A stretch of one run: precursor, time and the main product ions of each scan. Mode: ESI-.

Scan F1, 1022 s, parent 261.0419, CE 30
strong (>30%): 130.017 131.012
medium (5-30%): 218.031 129.020 217.033 261.044 244.026 243.031
weak (<5%): 219.027 216.035 242.034

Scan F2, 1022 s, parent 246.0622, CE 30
strong (>30%): 246.063
medium (5-30%): 201.022 173.027 218.031 180.988 204.988 219.030 217.036 200.022 176.997
weak (<5%): 224.994 87.005 101.021 130.991 216.036 100.024 172.032 201.957 226.992 102.004 113.000 86.009

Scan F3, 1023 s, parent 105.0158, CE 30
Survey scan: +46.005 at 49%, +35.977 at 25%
strong (>30%): 70.414
medium (5-30%): 97.715 56.414 85.092 55.445 105.018 89.234 88.474

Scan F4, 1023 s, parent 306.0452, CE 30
strong (>30%): 175.019 174.024 288.034
medium (5-30%): 287.039 131.012 262.039 289.034 173.027 244.026 130.016 263.035 266.988 234.185 145.029 261.044 245.023 218.031 243.031
weak (<5%): 220.983 264.988 144.031 181.008

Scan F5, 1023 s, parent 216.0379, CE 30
strong (>30%): 216.039 171.030
medium (5-30%): 86.009 143.035 87.005
weak (<5%): 152.996 199.022 130.015 170.033 133.009 176.997 111.007 197.003 85.013 98.968 198.027 113.003 135.132 90.118

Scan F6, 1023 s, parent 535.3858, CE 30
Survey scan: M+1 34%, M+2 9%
strong (>30%): 489.380
medium (5-30%): 490.378 94.979 353.336 487.435 474.991

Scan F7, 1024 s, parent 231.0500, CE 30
strong (>30%): 231.052
medium (5-30%): 87.005
weak (<5%): 86.009 99.924 115.919 187.871 100.025 101.021 182.988 190.992 214.035 210.999 213.040 200.019 116.927 218.926 185.874 143.951 186.876 131.012 173.064 147.005

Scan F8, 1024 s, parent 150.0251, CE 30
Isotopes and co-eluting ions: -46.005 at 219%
strong (>30%): 105.016 104.020 131.012
medium (5-30%): 130.015 150.023
weak (<5%): 78.998 55.890

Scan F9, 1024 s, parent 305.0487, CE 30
strong (>30%): 174.024 287.039 175.019 173.027 288.034
medium (5-30%): 130.017 262.039 145.028 234.187 264.991 261.044 131.012 220.982 244.983 286.041 244.026 243.031 144.031 159.045
weak (<5%): 201.013 172.032 284.998

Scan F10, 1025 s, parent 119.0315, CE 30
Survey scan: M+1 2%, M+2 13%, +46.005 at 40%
strong (>30%): 64.992 102.995 60.733

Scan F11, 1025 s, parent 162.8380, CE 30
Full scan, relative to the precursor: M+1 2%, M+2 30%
strong (>30%): 162.838
medium (5-30%): 118.991 142.991 131.012
weak (<5%): 89.003 92.994 130.017 144.031 116.998 61.009 101.004 56.994 135.903

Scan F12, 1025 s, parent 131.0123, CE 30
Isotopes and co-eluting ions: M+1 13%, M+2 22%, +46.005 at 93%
strong (>30%): 71.438 131.012 103.186 72.667 102.728 87.044 85.609 60.469 67.753 67.044

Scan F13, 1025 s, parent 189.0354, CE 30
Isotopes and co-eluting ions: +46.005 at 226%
strong (>30%): 58.993 100.952 101.950 57.997
medium (5-30%): 145.941 169.008 144.942 104.020 143.864 125.000 72.923

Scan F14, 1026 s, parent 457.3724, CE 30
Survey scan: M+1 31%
strong (>30%): 457.371 385.316
medium (5-30%): 331.268 313.258 295.247 367.305 386.315
weak (<5%): 311.170 332.272 425.765 314.259 324.811 189.093

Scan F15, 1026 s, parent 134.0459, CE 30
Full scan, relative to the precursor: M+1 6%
strong (>30%): 134.047
medium (5-30%): 107.035 79.237 109.768

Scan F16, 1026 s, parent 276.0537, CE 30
strong (>30%): 131.012 130.015 145.028 144.031
medium (5-30%): 232.047 233.043 231.051 276.055 258.041 129.020 244.026
weak (<5%): 192.990 259.039 257.045 143.035 234.184 245.023 243.031 218.031

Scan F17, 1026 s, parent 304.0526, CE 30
strong (>30%): 173.027 174.022 287.040 286.042 145.028 144.031
medium (5-30%): 130.015 175.019 172.030 244.983 261.040 264.992 234.185 131.012 258.046 158.047 159.045 129.020 260.047 243.031 282.978 216.991

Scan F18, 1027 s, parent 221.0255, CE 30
strong (>30%): 175.019 174.024
medium (5-30%): 185.874 89.003 131.012 145.028 176.019 154.992 130.015 184.878 191.014 103.919
weak (<5%): 177.844 180.992 173.023 190.019 144.031 92.994 119.031 113.001 203.015 58.993

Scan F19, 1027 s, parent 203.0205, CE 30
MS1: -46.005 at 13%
strong (>30%): 158.011 157.015
medium (5-30%): 130.017 129.020
weak (<5%): 160.027 156.018 148.026 182.988

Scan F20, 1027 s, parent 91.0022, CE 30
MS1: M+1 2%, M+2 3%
strong (>30%): 71.651 61.414

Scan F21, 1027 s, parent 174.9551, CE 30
strong (>30%): 146.959
medium (5-30%): 174.956 160.976 154.992 118.965 111.005
weak (<5%): 130.874 116.927 129.998 53.916

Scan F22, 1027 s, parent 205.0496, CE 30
strong (>30%): 159.008
medium (5-30%): 158.011 131.012 130.015
weak (<5%): 161.022 160.014

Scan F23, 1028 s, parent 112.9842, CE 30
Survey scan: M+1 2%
strong (>30%): 68.994
medium (5-30%): 112.984
weak (<5%): 71.900 84.876

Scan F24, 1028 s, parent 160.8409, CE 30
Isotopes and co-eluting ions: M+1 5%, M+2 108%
strong (>30%): 160.840
medium (5-30%): 132.980 116.927 131.983
weak (<5%): 105.016 142.923 99.043 120.990 140.996 130.017 59.012 87.006 104.020

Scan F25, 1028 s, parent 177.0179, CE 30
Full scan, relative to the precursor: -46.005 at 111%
strong (>30%): 113.001 92.994 132.012 177.017 130.995
medium (5-30%): 75.024 141.866 129.998 145.029 62.987 156.991 112.848

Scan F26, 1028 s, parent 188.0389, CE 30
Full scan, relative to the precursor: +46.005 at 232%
strong (>30%): 100.952 144.942 57.997 141.867
medium (5-30%): 115.919 92.994 166.992 169.008 99.924 97.103 53.943

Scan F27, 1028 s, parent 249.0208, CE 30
strong (>30%): 203.015 175.019 202.017 174.024
medium (5-30%): 103.000 219.027 218.031 228.990 221.026 112.984 184.002 220.030 232.048 217.033 231.052
weak (<5%): 188.997 209.002 157.010 131.012 203.945 89.003 156.012

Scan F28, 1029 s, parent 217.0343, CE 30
strong (>30%): 217.033 172.028
medium (5-30%): 144.032 171.030 86.009
weak (<5%): 87.005 143.035 200.020 199.022 152.996 174.042 197.003 130.015 133.009 115.919 173.079 131.012 113.003 93.126

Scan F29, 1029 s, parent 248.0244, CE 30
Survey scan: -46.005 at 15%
strong (>30%): 202.020 174.024 203.015 175.019
medium (5-30%): 201.022 218.030 173.028 103.000 220.030 219.026 184.001 112.985 217.036 102.004 221.027 228.990 156.012 117.016
weak (<5%): 87.005 176.997 130.992 180.990

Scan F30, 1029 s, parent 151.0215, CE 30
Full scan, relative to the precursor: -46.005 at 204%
strong (>30%): 105.016
medium (5-30%): 131.012 104.020 70.923 130.015
weak (<5%): 92.928 70.049 68.037

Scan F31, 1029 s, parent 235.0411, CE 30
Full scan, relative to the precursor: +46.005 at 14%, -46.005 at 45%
strong (>30%): 103.000 189.036 218.031 188.039 217.032
medium (5-30%): 214.994 102.004 174.024 194.986 159.007 131.012 170.986 89.003 105.016 151.000 191.014 216.039 103.919 145.029 104.020
weak (<5%): 87.924 87.005

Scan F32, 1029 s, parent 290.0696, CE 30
strong (>30%): 145.028 144.031 131.012 130.016
medium (5-30%): 246.063 186.997 247.058 207.004 244.029 159.045 143.035 258.046 158.047 129.020 272.058 245.067 204.991 290.071 270.980 248.996
weak (<5%): 71.959 228.990

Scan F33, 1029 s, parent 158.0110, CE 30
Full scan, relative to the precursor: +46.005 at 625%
strong (>30%): 131.012 130.017
medium (5-30%): 158.011 114.988 129.020 102.987
weak (<5%): 92.995 87.005 113.059 149.024 105.016 148.026 104.020 112.005 68.994 86.009 75.957 115.986 59.012 99.959

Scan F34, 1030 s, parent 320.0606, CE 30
strong (>30%): 175.020 174.022 302.051 188.040 131.013 288.034 189.034 301.051 130.015
medium (5-30%): 276.055 303.044 173.027 287.040 144.033 214.994 278.989 258.042 277.050 194.986 289.033 145.029 254.983

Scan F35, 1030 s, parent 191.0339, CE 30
strong (>30%): 102.947 146.937
medium (5-30%): 58.993
weak (<5%): 103.919 87.924 170.988 111.008 130.015 160.841 105.016 129.020 145.029 142.991 127.017 131.012

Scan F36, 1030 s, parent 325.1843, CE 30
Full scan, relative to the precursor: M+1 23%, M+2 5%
strong (>30%): 325.183
weak (<5%): 304.980 264.988 284.993 228.810 161.007

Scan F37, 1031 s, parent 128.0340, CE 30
strong (>30%): 128.034 72.922
medium (5-30%): 57.794

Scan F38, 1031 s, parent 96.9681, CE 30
strong (>30%): 78.957
weak (<5%): 79.956 64.535 67.256 61.313

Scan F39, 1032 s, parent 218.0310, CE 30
strong (>30%): 218.031
medium (5-30%): 173.023 172.028 144.032 87.005 145.029
weak (<5%): 86.009 200.018 171.030 143.035 201.016 175.039 199.022 135.006 174.042 178.991

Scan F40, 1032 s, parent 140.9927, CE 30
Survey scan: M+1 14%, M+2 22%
strong (>30%): 71.648 116.304 102.661 119.652 66.232 65.037 80.098 54.032 55.456

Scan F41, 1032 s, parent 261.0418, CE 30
strong (>30%): 130.017 131.012
medium (5-30%): 218.031 129.020 217.033 261.044 243.031 244.029
weak (<5%): 219.027 216.036 242.035 128.023

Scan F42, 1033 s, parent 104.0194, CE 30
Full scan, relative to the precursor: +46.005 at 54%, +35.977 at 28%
strong (>30%): 69.790
medium (5-30%): 75.361 96.131

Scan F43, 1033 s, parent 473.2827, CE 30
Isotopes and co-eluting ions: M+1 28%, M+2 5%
strong (>30%): 473.287
weak (<5%): 328.982 348.991 94.046

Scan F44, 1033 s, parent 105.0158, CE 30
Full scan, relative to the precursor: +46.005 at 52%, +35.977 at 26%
strong (>30%): 70.716 73.383 77.315

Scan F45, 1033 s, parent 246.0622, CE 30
strong (>30%): 246.063
medium (5-30%): 201.021 173.027 218.031 180.987 226.992 217.033 219.030 101.021 204.988
weak (<5%): 200.025 176.997 172.030 87.005 130.991 102.004 224.994 178.993 206.988 100.025 115.020 86.009

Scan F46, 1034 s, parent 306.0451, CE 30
strong (>30%): 175.019 174.024 288.034
medium (5-30%): 287.039 131.012 289.033 262.039 130.016 244.025 173.027 145.028 266.984 245.023 234.188 263.035 261.044 264.992 243.031
weak (<5%): 306.048 220.983 129.020 218.031

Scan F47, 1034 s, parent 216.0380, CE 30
strong (>30%): 216.039 171.030
medium (5-30%): 143.035 86.009 199.022 152.996
weak (<5%): 133.009 197.003 85.013 170.033 157.862 111.007 131.012 87.005 194.986 130.015 51.931 109.025 58.042

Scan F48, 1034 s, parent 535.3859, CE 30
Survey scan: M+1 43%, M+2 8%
strong (>30%): 489.380
medium (5-30%): 94.979 490.378 122.975 271.943 212.866 494.107 145.932 264.205 299.026 239.003

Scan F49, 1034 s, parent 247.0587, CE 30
strong (>30%): 247.058 202.018 174.023 201.022 173.027
medium (5-30%): 218.031 219.029 102.004 226.992 206.988 176.997 103.000 220.030 183.999 87.005 217.033 101.021 130.991 130.015 112.984
weak (<5%): 115.019 117.016

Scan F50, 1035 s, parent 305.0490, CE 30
strong (>30%): 174.022 175.019 287.040 288.034 173.027
medium (5-30%): 145.029 131.012 130.016 262.039 234.185 286.042 261.043 264.992 220.983 244.029 244.983 243.031 144.031 154.992 181.006 284.998 201.013

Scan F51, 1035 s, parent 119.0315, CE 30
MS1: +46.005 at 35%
strong (>30%): 105.324 79.977 50.496 77.053 50.127 115.728

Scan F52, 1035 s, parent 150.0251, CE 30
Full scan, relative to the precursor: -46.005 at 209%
strong (>30%): 105.016 104.020 131.012 130.017
medium (5-30%): 92.928
weak (<5%): 55.975 66.964

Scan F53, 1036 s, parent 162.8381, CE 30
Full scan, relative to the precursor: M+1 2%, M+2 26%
strong (>30%): 162.838
medium (5-30%): 118.991 142.993 89.003
weak (<5%): 92.995 131.012 116.999 130.015 145.029 82.010 99.090 113.119

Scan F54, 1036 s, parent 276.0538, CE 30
strong (>30%): 131.012 130.015 145.028 144.031
medium (5-30%): 232.047 233.043 276.055 258.041 231.052 129.020 192.988
weak (<5%): 244.028 143.035 259.039 257.046 245.023 234.184 218.031 243.031 219.027

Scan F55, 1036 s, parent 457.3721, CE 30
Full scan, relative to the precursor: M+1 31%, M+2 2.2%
strong (>30%): 457.371 385.316
medium (5-30%): 331.269 313.258 367.306 295.246 386.316
weak (<5%): 332.272 368.310 72.924 314.259 376.995 189.096 300.993 63.940 135.046

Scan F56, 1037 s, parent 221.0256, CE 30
strong (>30%): 175.019 174.024 185.874
medium (5-30%): 89.004 145.029 131.012 176.019 184.878 154.992 144.031 177.844 130.015 191.014 103.919 173.023 203.015
weak (<5%): 92.994 119.031 157.008 180.992 113.001 200.997

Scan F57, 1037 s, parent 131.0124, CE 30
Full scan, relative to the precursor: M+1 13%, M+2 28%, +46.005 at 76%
strong (>30%): 71.940 67.575 87.044 131.012 56.687 58.343

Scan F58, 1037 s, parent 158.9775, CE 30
strong (>30%): 131.012 130.017
medium (5-30%): 114.988 102.988
weak (<5%): 92.995 131.983 86.992 144.999 105.016 149.024 117.003 93.956

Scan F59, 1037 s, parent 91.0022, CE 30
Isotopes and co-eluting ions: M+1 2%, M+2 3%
strong (>30%): 71.255 53.228 66.882

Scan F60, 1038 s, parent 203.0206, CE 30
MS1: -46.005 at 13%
strong (>30%): 158.011 157.015
medium (5-30%): 130.017 129.020
weak (<5%): 160.027 156.019 182.988

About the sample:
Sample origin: Homo sapiens
Mass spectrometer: Agilent 6545 QTOF
Strain: MDA-MB-231
Genotype: KDM2B knockdown (shKDM2B)
Material: breast cancer cells
Extract: 80% methanol
Run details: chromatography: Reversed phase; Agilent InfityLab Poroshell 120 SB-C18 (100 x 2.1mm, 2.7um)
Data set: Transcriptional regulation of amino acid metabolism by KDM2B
